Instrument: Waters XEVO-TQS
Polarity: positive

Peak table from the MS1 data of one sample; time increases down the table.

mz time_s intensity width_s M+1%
750.984 120 6.3e6 19 -
118.101 127 6.4e6 25 -
474.034 155 5.9e6 35 -
569.722 161 5.9e6 54 -
571.322 174 6.4e6 28 -
760.073 174 6.0e6 25 -
759.689 180 6.2e6 41 -
753.800 180 5.6e6 35 -
754.184 187 6.2e6 47 -
710.469 199 5.8e6 28 -
750.472 225 5.9e6 35 -
798.028 228 6.1e6 19 -
683.331 237 5.6e6 19 -
750.536 240 5.8e6 25 -
621.502 247 6.2e6 28 -
684.483 247 6.2e6 25 -
798.732 247 6.1e6 16 -
388.715 247 6.0e6 16 -
754.312 247 5.7e6 51 -
430.190 259 6.1e6 32 -
798.924 259 5.4e6 25 -
362.793 263 6.2e6 54 -
430.318 266 5.8e6 19 -
760.009 266 5.3e6 35 -
363.177 269 6.1e6 32 -
797.708 282 6.1e6 51 -
683.331 285 5.9e6 38 -
666.561 285 5.4e6 28 -
268.449 297 6.2e6 89 -
684.419 304 6.4e6 22 -
562.233 310 6.4e6 35 -
583.931 310 5.9e6 22 -
540.343 316 6.0e6 22 -
487.923 323 6.4e6 19 -
684.355 323 6.3e6 41 -
798.860 326 6.4e6 47 -
485.555 329 6.3e6 28 -
750.984 339 6.3e6 25 -
140.311 351 6.3e6 35 -
622.654 367 6.1e6 22 -
754.504 383 6.3e6 16 -
326.182 418 6.1e6 19 -
268.321 433 6.2e6 19 -
267.873 440 6.2e6 25 -
667.073 446 5.6e6 25 -
608.061 462 6.3e6 28 -
666.817 462 6.1e6 28 -
683.395 465 6.3e6 38 -
357.801 471 6.4e6 66 -
533.431 471 5.9e6 25 -
628.222 475 6.3e6 19 -
754.632 478 6.3e6 38 -
758.089 481 6.0e6 22 -
563.641 481 5.8e6 22 -
534.967 487 6.4e6 63 -
650.176 487 6.4e6 41 -
623.166 487 6.0e6 38 -
755.016 487 5.7e6 35 -
535.223 487 5.7e6 19 -
579.258 490 5.9e6 25 -
518.517 494 5.8e6 22 -
533.431 503 6.4e6 25 -
751.048 503 6.0e6 22 -
359.465 503 5.8e6 35 -
627.966 506 6.4e6 51 -
607.805 506 5.9e6 47 -
711.109 509 5.7e6 44 -
520.054 513 6.2e6 47 -
519.862 513 6.1e6 28 -
754.824 513 6.1e6 38 -
534.839 513 6.0e6 57 -
651.968 516 6.3e6 38 -
605.948 516 6.2e6 57 -
535.159 516 5.5e6 60 -
150.424 519 6.4e6 22 -
709.445 519 6.0e6 25 -
711.045 519 5.9e6 35 -
652.096 522 5.9e6 51 -
651.776 522 5.8e6 35 -
534.711 522 5.8e6 44 -
402.476 528 6.1e6 38 -
518.005 532 6.3e6 51 -
623.166 532 6.0e6 16 -
754.760 532 5.3e6 28 -
798.604 538 6.2e6 22 -
579.130 538 6.1e6 16 -
578.874 541 6.2e6 19 -
